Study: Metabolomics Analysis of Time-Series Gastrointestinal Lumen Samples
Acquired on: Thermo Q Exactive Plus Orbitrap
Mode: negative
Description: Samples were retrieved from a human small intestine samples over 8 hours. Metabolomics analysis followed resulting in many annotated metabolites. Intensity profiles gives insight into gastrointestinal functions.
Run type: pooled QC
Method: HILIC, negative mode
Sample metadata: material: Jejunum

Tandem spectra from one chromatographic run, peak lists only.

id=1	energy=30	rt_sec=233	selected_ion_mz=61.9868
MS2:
61.987 : 100

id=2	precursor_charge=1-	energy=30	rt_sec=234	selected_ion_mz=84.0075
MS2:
76.561 : 100

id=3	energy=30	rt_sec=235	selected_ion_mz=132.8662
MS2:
60.779 : 1;
89.958 : 2;
91.301 : 2;
132.866 : 100

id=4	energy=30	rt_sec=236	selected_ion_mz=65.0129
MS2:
64.005 : 2;
65.013 : 100

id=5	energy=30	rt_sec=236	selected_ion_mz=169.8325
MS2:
132.866 : 30;
134.864 : 100;
169.833 : 26

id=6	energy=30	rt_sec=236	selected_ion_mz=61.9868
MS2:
61.987 : 100

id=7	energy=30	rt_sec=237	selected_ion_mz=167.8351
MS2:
67.017 : 5;
124.039 : 8;
126.055 : 3;
132.866 : 100;
167.835 : 22

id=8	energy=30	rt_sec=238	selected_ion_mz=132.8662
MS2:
51.545 : 2;
56.074 : 2;
75.933 : 2;
132.866 : 100

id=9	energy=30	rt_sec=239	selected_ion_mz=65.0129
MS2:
64.005 : 1;
65.013 : 100

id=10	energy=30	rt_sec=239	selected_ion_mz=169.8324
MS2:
132.866 : 31;
134.864 : 100;
169.832 : 26

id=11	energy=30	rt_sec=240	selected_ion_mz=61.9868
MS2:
61.987 : 100

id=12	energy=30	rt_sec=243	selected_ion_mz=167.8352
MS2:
67.017 : 3;
124.039 : 6;
132.866 : 100;
167.835 : 20

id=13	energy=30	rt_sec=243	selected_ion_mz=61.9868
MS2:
61.987 : 100

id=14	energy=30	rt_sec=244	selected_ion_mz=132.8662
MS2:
53.868 : 1;
60.564 : 1;
90.552 : 1;
93.198 : 1;
123.620 : 1;
132.866 : 100

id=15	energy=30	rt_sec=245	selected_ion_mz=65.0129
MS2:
64.005 : 2;
65.013 : 100

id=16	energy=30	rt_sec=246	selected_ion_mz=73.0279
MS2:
51.022 : 4;
52.290 : 4;
54.386 : 4;
56.601 : 4;
73.028 : 100

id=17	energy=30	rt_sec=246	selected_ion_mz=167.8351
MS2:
132.866 : 100;
167.835 : 20

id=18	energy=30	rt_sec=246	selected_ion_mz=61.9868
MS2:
61.987 : 100

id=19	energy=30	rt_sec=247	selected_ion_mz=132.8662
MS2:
53.562 : 2;
80.142 : 1;
111.833 : 2;
117.117 : 2;
132.866 : 100

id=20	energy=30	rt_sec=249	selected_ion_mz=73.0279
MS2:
50.148 : 3;
51.793 : 3;
52.128 : 2;
52.185 : 3;
52.371 : 3;
53.769 : 3;
54.353 : 2;
56.119 : 3;
58.104 : 3;
60.221 : 3;
60.542 : 2;
66.048 : 3;
67.804 : 3;
73.028 : 100

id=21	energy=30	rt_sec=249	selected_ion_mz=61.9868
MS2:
61.987 : 100

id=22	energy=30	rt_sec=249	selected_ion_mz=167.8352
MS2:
132.866 : 100;
153.005 : 2;
167.835 : 24

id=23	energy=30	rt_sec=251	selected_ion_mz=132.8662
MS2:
60.886 : 1;
67.167 : 1;
83.222 : 1;
119.625 : 2;
123.327 : 2;
132.866 : 100

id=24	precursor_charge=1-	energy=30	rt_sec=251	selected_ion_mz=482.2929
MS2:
98.027 : 1;
127.890 : 1;
224.900 : 1;
446.288 : 1;
482.293 : 100

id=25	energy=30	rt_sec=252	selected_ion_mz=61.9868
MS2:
61.987 : 100

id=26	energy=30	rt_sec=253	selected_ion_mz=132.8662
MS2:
58.994 : 1;
61.079 : 1;
63.013 : 1;
132.866 : 100

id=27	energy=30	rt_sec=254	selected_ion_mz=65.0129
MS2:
64.005 : 2;
64.944 : 2;
65.013 : 100

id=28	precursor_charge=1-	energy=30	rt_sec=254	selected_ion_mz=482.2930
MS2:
53.587 : 3;
53.591 : 1;
120.569 : 1;
482.293 : 100

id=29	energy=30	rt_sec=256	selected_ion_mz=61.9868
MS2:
61.987 : 100

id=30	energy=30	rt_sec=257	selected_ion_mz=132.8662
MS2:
50.564 : 1;
92.576 : 2;
132.866 : 100

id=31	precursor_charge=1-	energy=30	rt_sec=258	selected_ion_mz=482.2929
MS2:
53.587 : 3;
53.591 : 1;
120.569 : 1;
482.293 : 100

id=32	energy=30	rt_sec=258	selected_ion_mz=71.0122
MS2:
65.354 : 21;
71.012 : 100

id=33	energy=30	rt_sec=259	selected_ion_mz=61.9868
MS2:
61.987 : 100

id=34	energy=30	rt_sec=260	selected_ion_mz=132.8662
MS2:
57.689 : 2;
99.757 : 1;
123.712 : 1;
132.866 : 100

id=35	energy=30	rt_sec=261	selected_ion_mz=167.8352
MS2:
132.866 : 100;
167.835 : 18

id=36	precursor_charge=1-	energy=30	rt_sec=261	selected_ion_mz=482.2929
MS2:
53.587 : 3;
53.591 : 1;
120.569 : 1;
482.293 : 100

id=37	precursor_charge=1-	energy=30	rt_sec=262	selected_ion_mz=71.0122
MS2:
71.012 : 100;
71.415 : 12

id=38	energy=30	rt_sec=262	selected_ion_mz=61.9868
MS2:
61.987 : 100

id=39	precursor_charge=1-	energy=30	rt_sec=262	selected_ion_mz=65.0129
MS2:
64.005 : 4;
65.013 : 100

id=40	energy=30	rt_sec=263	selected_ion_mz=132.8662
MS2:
51.117 : 1;
66.606 : 1;
69.527 : 1;
73.614 : 1;
80.615 : 1;
88.081 : 1;
132.866 : 100

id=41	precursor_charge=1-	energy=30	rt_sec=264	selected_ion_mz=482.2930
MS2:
197.004 : 1;
482.293 : 100

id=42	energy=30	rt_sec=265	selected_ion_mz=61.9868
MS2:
61.987 : 100

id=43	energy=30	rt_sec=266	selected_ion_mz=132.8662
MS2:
119.964 : 1;
132.866 : 100

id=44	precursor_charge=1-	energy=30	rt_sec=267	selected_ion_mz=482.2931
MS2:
197.006 : 4;
304.202 : 1;
381.678 : 1;
482.293 : 100

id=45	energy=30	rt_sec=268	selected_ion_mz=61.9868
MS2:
61.987 : 100

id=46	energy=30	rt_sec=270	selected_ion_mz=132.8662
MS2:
69.999 : 1;
74.884 : 1;
128.846 : 1;
132.866 : 100

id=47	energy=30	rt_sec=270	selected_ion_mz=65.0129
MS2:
59.593 : 1;
65.013 : 100

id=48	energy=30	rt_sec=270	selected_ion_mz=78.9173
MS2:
78.917 : 100

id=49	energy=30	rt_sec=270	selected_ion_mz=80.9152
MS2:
80.915 : 100

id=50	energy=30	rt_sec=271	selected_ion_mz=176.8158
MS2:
78.917 : 12;
117.016 : 1;
176.816 : 100

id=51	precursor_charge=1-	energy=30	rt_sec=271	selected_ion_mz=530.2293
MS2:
78.917 : 6;
80.915 : 100;
448.306 : 5

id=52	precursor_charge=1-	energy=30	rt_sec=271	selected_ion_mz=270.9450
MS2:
78.917 : 100

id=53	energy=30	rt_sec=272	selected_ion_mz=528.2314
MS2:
78.917 : 100;
448.305 : 5

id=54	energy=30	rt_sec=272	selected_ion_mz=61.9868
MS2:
61.987 : 100

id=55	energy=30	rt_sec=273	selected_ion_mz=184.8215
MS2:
80.915 : 85;
184.821 : 100

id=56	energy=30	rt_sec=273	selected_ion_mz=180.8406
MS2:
78.917 : 50;
80.915 : 3;
99.924 : 11;
119.049 : 1;
135.043 : 3;
163.038 : 6;
180.841 : 100

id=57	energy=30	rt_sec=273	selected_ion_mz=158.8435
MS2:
78.917 : 100;
158.844 : 19

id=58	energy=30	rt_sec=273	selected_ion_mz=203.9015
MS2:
78.917 : 100;
158.843 : 12;
199.466 : 2;
199.483 : 3

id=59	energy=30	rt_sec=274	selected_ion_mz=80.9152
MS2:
80.915 : 100

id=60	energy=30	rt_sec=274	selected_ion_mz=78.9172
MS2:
78.917 : 100

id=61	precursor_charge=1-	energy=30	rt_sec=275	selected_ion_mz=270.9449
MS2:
78.917 : 100

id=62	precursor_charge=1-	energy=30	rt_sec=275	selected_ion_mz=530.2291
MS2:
78.917 : 6;
80.915 : 100;
448.307 : 6

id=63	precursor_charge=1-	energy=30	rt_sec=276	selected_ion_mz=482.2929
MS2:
53.587 : 3;
53.591 : 1;
482.293 : 100

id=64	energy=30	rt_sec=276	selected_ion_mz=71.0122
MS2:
53.002 : 14;
64.959 : 3;
65.598 : 3;
68.997 : 4;
71.012 : 100

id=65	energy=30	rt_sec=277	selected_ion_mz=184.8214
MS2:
80.915 : 94;
184.821 : 100

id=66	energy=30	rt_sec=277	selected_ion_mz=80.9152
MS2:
80.915 : 100

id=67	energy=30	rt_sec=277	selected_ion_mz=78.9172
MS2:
78.917 : 100

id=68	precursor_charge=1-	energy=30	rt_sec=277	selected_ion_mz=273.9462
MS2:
80.915 : 100

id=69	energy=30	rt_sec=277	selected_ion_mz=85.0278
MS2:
53.117 : 63;
55.017 : 100;
57.033 : 71

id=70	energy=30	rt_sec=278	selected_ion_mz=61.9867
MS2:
61.987 : 100

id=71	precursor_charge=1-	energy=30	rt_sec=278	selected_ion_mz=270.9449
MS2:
78.917 : 100;
270.944 : 2

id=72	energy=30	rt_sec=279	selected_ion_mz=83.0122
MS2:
52.724 : 22;
55.017 : 51;
69.234 : 20;
83.012 : 100

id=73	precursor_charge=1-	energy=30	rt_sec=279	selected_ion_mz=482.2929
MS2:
53.587 : 3;
53.591 : 1;
120.569 : 1;
482.293 : 100

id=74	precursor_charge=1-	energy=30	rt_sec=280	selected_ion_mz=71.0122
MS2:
53.002 : 12;
59.718 : 1;
61.126 : 2;
68.996 : 2;
71.012 : 100

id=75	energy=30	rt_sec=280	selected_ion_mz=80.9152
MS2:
80.915 : 100

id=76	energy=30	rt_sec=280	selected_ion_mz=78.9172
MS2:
78.917 : 100

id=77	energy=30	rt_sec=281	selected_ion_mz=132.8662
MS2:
52.728 : 2;
52.852 : 1;
53.844 : 2;
55.201 : 1;
61.658 : 1;
73.055 : 1;
118.198 : 1;
118.746 : 1;
122.394 : 1;
132.866 : 100

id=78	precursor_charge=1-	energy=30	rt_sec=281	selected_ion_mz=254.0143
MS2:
61.987 : 100

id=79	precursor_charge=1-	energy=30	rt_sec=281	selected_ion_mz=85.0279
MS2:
53.094 : 58;
55.018 : 100;
56.966 : 52;
83.309 : 58

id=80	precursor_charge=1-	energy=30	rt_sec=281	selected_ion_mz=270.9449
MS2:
78.917 : 100

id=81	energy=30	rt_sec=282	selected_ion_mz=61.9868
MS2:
61.987 : 100

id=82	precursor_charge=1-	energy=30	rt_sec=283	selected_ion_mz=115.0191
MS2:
68.951 : 8;
69.430 : 7;
69.694 : 7;
74.478 : 8;
115.019 : 100

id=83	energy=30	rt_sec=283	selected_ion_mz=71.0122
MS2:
51.320 : 1;
52.021 : 2;
53.002 : 13;
65.445 : 2;
68.997 : 3;
71.012 : 100

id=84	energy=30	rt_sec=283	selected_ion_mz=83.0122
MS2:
55.017 : 37;
64.785 : 19;
83.012 : 100

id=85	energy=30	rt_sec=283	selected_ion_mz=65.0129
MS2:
50.462 : 1;
56.278 : 1;
59.878 : 1;
63.162 : 1;
65.013 : 100

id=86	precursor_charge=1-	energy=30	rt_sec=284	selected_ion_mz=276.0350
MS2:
84.008 : 100;
142.997 : 44;
164.057 : 39;
201.189 : 61

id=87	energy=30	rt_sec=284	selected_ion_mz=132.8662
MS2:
132.866 : 100

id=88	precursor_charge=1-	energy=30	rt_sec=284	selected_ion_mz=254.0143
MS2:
61.987 : 100

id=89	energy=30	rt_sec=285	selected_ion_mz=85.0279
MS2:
50.908 : 94;
53.063 : 100

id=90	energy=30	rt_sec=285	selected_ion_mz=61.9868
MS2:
61.987 : 100

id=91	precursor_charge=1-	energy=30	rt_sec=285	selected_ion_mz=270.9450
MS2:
65.885 : 2;
78.917 : 100
